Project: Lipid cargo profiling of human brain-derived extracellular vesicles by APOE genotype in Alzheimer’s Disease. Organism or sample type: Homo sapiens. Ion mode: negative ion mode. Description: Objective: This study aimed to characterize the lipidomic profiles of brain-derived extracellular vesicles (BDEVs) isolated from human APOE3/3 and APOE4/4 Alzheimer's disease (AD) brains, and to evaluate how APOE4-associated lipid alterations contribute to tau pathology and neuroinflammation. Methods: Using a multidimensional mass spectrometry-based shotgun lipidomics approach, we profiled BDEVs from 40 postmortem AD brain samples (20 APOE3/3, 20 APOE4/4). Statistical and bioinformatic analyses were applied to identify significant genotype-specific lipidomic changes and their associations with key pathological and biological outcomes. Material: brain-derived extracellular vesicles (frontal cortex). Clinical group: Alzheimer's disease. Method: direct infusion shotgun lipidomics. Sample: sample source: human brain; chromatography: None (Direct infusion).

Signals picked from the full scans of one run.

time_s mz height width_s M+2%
148 848.639 2.8e5 7 -
148 916.522 9.7e4 38 -
148 842.629 8.6e4 7 -
149 846.642 1.2e5 13 -
149 777.567 1.2e5 8 -
152 767.544 1.4e5 14 -
152 791.543 1.2e5 12 -
152 822.564 9.1e4 14 -
154 847.648 3.2e5 14 -
154 750.546 3.1e5 14 -
154 864.652 1.5e5 6 -
154 862.611 8.8e4 14 -
154 902.607 8.0e4 12 -
155 794.549 3.5e6 14 -
155 671.269 2.5e6 14 -
155 682.592 6.6e5 14 27
155 844.646 5.8e5 14 23
155 572.482 5.3e5 14 -
155 862.656 5.3e5 13 -
155 860.641 5.2e5 13 -
155 630.542 2.7e5 5 -
155 792.534 2.6e5 14 -
155 692.944 2.1e5 7 -
155 763.554 1.7e5 6 -
155 970.943 1.7e5 15 -
155 822.530 1.6e5 11 -
155 790.539 1.4e5 7 -
155 874.656 1.3e5 19 -
155 764.525 1.3e5 11 -
155 696.608 1.1e5 7 -
155 872.677 1.1e5 20 -
155 739.535 1.0e5 6 -
155 806.549 9.7e4 19 -
155 651.477 9.4e4 38 -
155 874.610 9.4e4 14 -
155 845.568 9.1e4 12 -
155 608.954 8.7e4 6 -
155 782.535 8.4e4 12 -
155 934.668 8.4e4 16 -
155 852.507 8.2e4 10 -
155 601.324 8.0e4 14 -
155 823.585 2.4e5 13 -
155 580.327 1.7e5 50 -
155 933.538 1.6e5 14 -
155 892.932 1.3e5 12 -
155 738.504 1.3e5 6 -
155 798.532 9.4e4 9 -
155 678.364 9.3e4 9 -
155 973.841 8.9e4 14 -
156 760.552 8.0e4 10 -
156 780.953 8.0e4 6 -
156 863.568 3.8e5 70 -
156 726.546 3.0e5 14 -
156 751.550 1.9e5 14 -
156 716.525 1.6e5 11 -
156 798.554 1.0e5 27 -
156 840.536 8.7e4 14 -
156 851.566 8.5e4 11 -
156 958.923 8.5e4 9 -
156 762.507 8.4e4 12 -
156 875.660 8.3e4 12 -
157 674.269 2.6e5 38 -
157 816.534 2.5e5 13 -
157 576.955 2.3e5 6 -
157 580.965 2.1e5 6 -
157 624.955 2.1e5 5 -
157 742.942 1.9e5 6 -
157 926.936 1.8e5 71 -
157 727.510 1.8e5 6 -
157 754.943 1.5e5 4 -
157 625.945 1.4e5 6 -
157 604.952 1.4e5 5 -
157 654.949 1.3e5 5 -
157 921.853 1.3e5 20 -
157 680.512 1.3e5 14 -
157 820.935 1.2e5 6 -
157 850.526 1.2e5 35 -
157 854.937 1.2e5 7 -
157 776.945 1.2e5 6 -
157 658.528 1.2e5 6 -
157 720.942 1.1e5 10 -
157 680.959 1.1e5 7 -
157 825.934 1.1e5 7 -
157 604.517 1.0e5 6 -
157 790.941 1.0e5 5 -
157 762.568 1.0e5 12 -
157 640.950 1.0e5 6 -
157 554.955 1.0e5 6 -
157 779.581 1.0e5 12 -
157 588.957 9.7e4 6 -
157 968.948 9.6e4 8 -
157 925.928 9.4e4 5 -
157 627.477 9.1e4 7 -
157 643.449 9.1e4 7 -
157 617.949 8.9e4 13 -
157 740.944 8.8e4 6 -
157 592.363 8.6e4 8 -
157 724.950 8.4e4 5 -
157 704.947 8.2e4 7 -
157 934.945 8.1e4 10 -
158 559.954 3.4e5 6 -
158 642.947 2.7e5 6 -
158 592.950 2.6e5 6 -
158 659.949 2.1e5 7 -
158 713.495 1.9e5 38 -
158 792.939 1.8e5 5 -
158 574.958 1.7e5 7 -
158 626.952 1.5e5 4 -
158 590.953 1.4e5 7 -
158 842.935 1.4e5 6 -
158 675.942 1.4e5 5 -
158 690.947 1.3e5 6 -
158 725.939 1.1e5 7 -
158 567.951 1.1e5 2 -
158 875.931 1.0e5 8 -
158 809.939 9.9e4 6 -
158 630.962 9.5e4 9 -
158 774.966 9.4e4 7 -
158 560.456 8.9e4 6 -
158 770.955 8.8e4 6 -
158 619.919 8.5e4 15 -
158 688.951 8.3e4 4 -
158 558.956 9.9e4 7 -
158 808.933 8.9e4 7 -
161 796.563 9.0e4 5 -
162 817.582 3.1e5 10 -
162 941.808 1.6e5 6 -
162 826.942 1.3e5 10 -
162 775.534 1.3e5 18 -
162 876.939 1.2e5 12 -
162 859.665 1.1e5 8 -
162 910.941 9.9e4 21 -
162 558.334 8.3e4 12 -
163 766.518 3.8e5 20 -
163 876.672 1.6e5 5 -
163 888.671 1.5e5 4 -
163 738.542 1.3e5 6 -
163 564.332 1.2e5 24 -
163 810.568 1.2e5 12 -
163 587.320 1.0e5 19 -
163 826.561 9.0e4 8 -
163 622.374 8.8e4 10 -
163 681.505 8.7e4 10 -
163 877.630 8.5e4 5 -
163 814.527 8.3e4 10 -
163 902.546 8.1e4 9 -
163 806.533 2.0e5 9 -
163 727.549 1.3e5 6 -
163 914.641 1.2e5 6 -
163 641.352 9.8e4 11 -
163 859.536 9.6e4 8 -
163 892.647 8.2e4 12 -
164 749.535 1.1e5 10 -
167 814.563 5.9e5 20 -
167 784.552 4.5e5 34 -
167 880.500 1.7e5 12 -
167 900.527 1.2e5 6 -
167 917.543 9.3e4 9 -
167 934.541 8.3e4 9 -
167 797.568 8.3e4 4 -
167 743.489 8.1e4 36 -
167 896.495 8.0e4 5 -
167 788.547 8.8e6 14 11
167 834.531 4.9e6 51 20
167 885.552 4.3e6 26 15
167 888.626 2.0e6 14 -
167 786.531 1.9e6 10 -
167 838.562 1.3e6 14 -
167 902.642 7.2e5 6 -
167 810.531 7.2e5 20 -
167 816.579 6.0e5 58 -
167 916.658 5.2e5 14 -
167 824.547 5.0e5 20 -
167 907.640 5.0e5 6 -
167 747.520 4.8e5 6 -
167 905.624 4.7e5 14 -
167 812.548 4.7e5 6 -
167 760.515 4.4e5 58 -
167 857.521 4.4e5 20 -
167 640.348 3.4e5 10 -
167 766.541 3.2e5 14 -
167 773.536 3.2e5 14 -
167 849.550 3.2e5 51 -
167 883.537 3.1e5 6 -
167 802.562 2.8e5 52 -
167 852.578 2.6e5 6 -
167 774.531 2.6e5 18 -
167 893.624 2.6e5 14 -
167 866.594 2.3e5 6 -
167 904.657 2.3e5 4 -
167 727.006 2.3e5 5 -
167 861.552 2.2e5 6 -
167 931.521 2.1e5 10 -
167 700.530 2.0e5 6 -
167 864.573 1.9e5 6 -
167 673.483 1.9e5 18 -
167 933.656 1.7e5 6 -
167 921.656 1.7e5 4 -
167 802.525 1.6e5 18 -
167 892.536 1.6e5 6 -
167 820.515 1.6e5 6 -
167 878.606 1.6e5 6 -
167 898.511 1.5e5 10 -
167 759.520 1.5e5 13 -
167 713.998 1.5e5 13 -
167 693.473 1.4e5 25 -
167 837.585 1.3e5 6 -
167 801.550 1.3e5 10 -
167 862.637 1.3e5 4 -
167 910.556 1.3e5 6 -
167 708.439 1.1e5 10 -
167 866.522 1.1e5 5 -
167 818.584 1.1e5 7 -
167 751.530 1.1e5 7 -
167 804.519 1.1e5 5 -
167 942.811 1.1e5 4 -
167 867.524 1.1e5 3 -
167 745.505 1.0e5 4 -
167 699.480 9.8e4 4 -
167 668.380 9.2e4 6 -
167 843.598 9.2e4 14 -
167 812.510 9.0e4 10 -
167 800.510 9.0e4 5 -
167 812.583 8.9e4 41 -
167 810.947 8.9e4 19 -
167 877.676 8.8e4 4 -
167 562.316 8.4e4 7 -
167 559.288 8.4e4 19 -
167 836.947 8.2e4 26 -
167 650.369 8.1e4 10 -
167 914.542 8.1e4 5 -
168 846.551 2.6e5 14 -
168 656.577 1.9e5 6 -
168 724.990 1.9e5 5 -
168 712.488 1.8e5 10 -
168 744.520 1.1e5 4 -
168 739.511 8.9e4 22 -
170 560.456 8.0e4 5 -
173 863.660 2.8e5 9 -
173 891.646 2.5e5 14 -
173 876.626 1.5e5 14 -
173 867.597 1.1e5 13 -
173 960.939 9.3e4 21 -
173 796.517 9.0e4 7 -
173 934.668 7.9e4 14 -
174 848.546 6.3e5 8 -
174 808.551 4.8e5 50 -
174 800.547 3.0e5 18 -
174 932.652 3.0e5 8 -
174 918.637 2.7e5 8 -
174 836.582 2.7e5 8 -
174 702.518 2.7e5 52 -
174 840.577 2.5e5 13 -
174 884.538 1.9e5 13 -
174 833.521 1.6e5 7 -
174 905.660 1.2e5 7 -
174 809.518 1.0e5 7 -
174 772.552 1.0e5 7 -
174 794.570 9.6e4 8 -
174 803.529 9.2e4 8 -
174 808.513 8.1e4 6 -
174 721.505 8.0e4 7 -
174 673.265 7.2e5 34 -
174 747.499 2.8e5 34 -
174 785.555 2.4e5 8 -
174 886.610 2.3e5 8 -
174 909.552 2.1e5 14 -
174 882.515 1.6e5 6 -
174 659.552 1.2e5 8 -
174 868.953 1.2e5 17 -
174 850.561 1.2e5 14 -
174 914.587 1.0e5 9 -
174 949.532 1.0e5 6 -
174 762.568 1.0e5 10 -
174 804.542 8.8e4 18 90
174 668.380 8.1e4 6 -
174 821.519 8.1e4 8 -
175 844.565 1.7e5 14 -
175 754.540 1.1e5 31 -
175 826.490 1.1e5 14 -
175 930.537 8.9e4 8 -
175 603.514 4.3e5 15 -
175 680.577 1.4e5 8 -
175 863.641 9.6e4 8 -
176 919.640 1.4e5 9 -
176 826.559 9.2e4 10 -
176 934.945 8.8e4 17 -
177 790.538 8.7e4 6 -
179 797.568 8.0e4 19 -
185 744.558 1.9e5 9 -
185 771.519 1.6e5 4 -
185 842.595 1.6e5 9 -
185 767.544 1.4e5 8 -
185 740.502 1.4e5 7 -
185 626.530 1.0e5 12 -
185 826.561 8.1e4 10 -
185 748.503 1.4e5 11 -
185 942.811 9.7e4 9 -
185 819.520 9.5e4 8 -
185 737.998 8.9e4 15 -
185 917.544 8.7e4 16 -
185 914.507 8.7e4 9 -
186 641.950 8.0e4 6 -
187 858.930 7.9e4 12 -
187 765.570 1.2e6 8 -
187 797.550 4.9e5 12 -
187 892.621 4.2e5 11 -
187 629.549 3.4e5 12 -
187 767.567 3.0e5 13 -
187 771.535 2.2e5 10 -
187 742.541 2.2e5 9 -
187 793.601 2.0e5 12 -
187 573.486 1.9e5 12 -
187 864.652 1.6e5 7 -
187 913.584 1.5e5 12 -
187 728.563 1.3e5 12 -
187 654.950 1.1e5 8 -
187 790.538 9.9e4 4 -
187 780.571 8.4e4 10 -
188 890.641 5.1e5 12 -
188 858.524 2.6e5 11 -
188 833.556 1.6e5 11 -
188 942.929 1.2e5 5 -
188 778.541 1.0e5 9 -
188 819.538 1.0e5 10 -
188 700.502 8.5e4 11 -
189 727.549 1.3e5 11 -
190 818.535 1.5e5 11 -
190 776.563 1.0e5 4 -
190 835.570 9.3e4 10 -
190 822.565 9.2e4 7 -
190 938.836 1.4e5 33 -
190 608.954 1.1e5 12 -
190 776.439 9.2e4 9 -
190 901.548 9.1e4 9 -
190 804.542 8.6e4 5 -
194 725.940 1.2e5 4 -
195 699.480 9.2e4 4 -
198 723.982 8.6e4 13 -
199 634.950 8.2e4 16 -
199 820.935 1.1e5 6 -
199 668.965 1.1e5 5 -
199 754.943 1.1e5 5 -
199 920.927 1.0e5 6 -
199 949.568 1.0e5 10 -
199 720.942 9.7e4 24 -
199 854.937 9.5e4 5 -
199 715.005 8.9e4 11 -
199 710.448 8.7e4 8 -
199 791.942 8.2e4 4 -
199 874.610 8.2e4 4 -
200 716.525 1.4e5 8 -
200 914.542 8.3e4 6 -
200 653.494 8.0e4 6 -
202 625.945 1.4e5 8 -
202 711.982 9.1e4 4 -
202 821.537 8.1e4 8 -
203 796.563 8.9e4 5 -
203 674.952 8.6e4 26 -
203 588.957 7.9e4 8 -
205 575.948 1.1e5 37 -
206 591.952 9.6e4 2 -
206 691.947 8.2e4 13 -
206 556.968 8.1e4 7 -
207 900.527 9.9e4 5 -
208 737.539 2.4e5 36 -
208 790.538 9.0e4 3 -
209 896.495 9.2e4 7 -
211 640.950 1.1e5 32 -
211 660.450 8.8e4 16 -
214 767.567 2.5e5 36 -
214 920.927 8.0e4 10 -
214 849.663 7.9e4 5 -
214 765.570 1.0e6 36 -
214 864.653 1.6e5 5 -
214 820.935 1.1e5 4 -
214 704.947 9.0e4 5 -
214 554.955 8.5e4 32 -
214 770.938 8.0e4 5 -
216 725.940 2.2e5 21 -
216 658.952 1.2e5 10 -
216 741.945 8.1e4 15 -
222 634.950 8.1e4 8 -
222 575.959 9.6e4 26 -
222 591.952 8.8e4 18 -
226 849.664 8.6e4 14 -
232 712.488 1.7e5 19 -
233 619.919 8.6e4 10 -
237 767.522 1.6e5 35 -
237 914.506 8.9e4 12 -
238 848.639 2.1e5 20 -
238 874.656 1.5e5 4 -
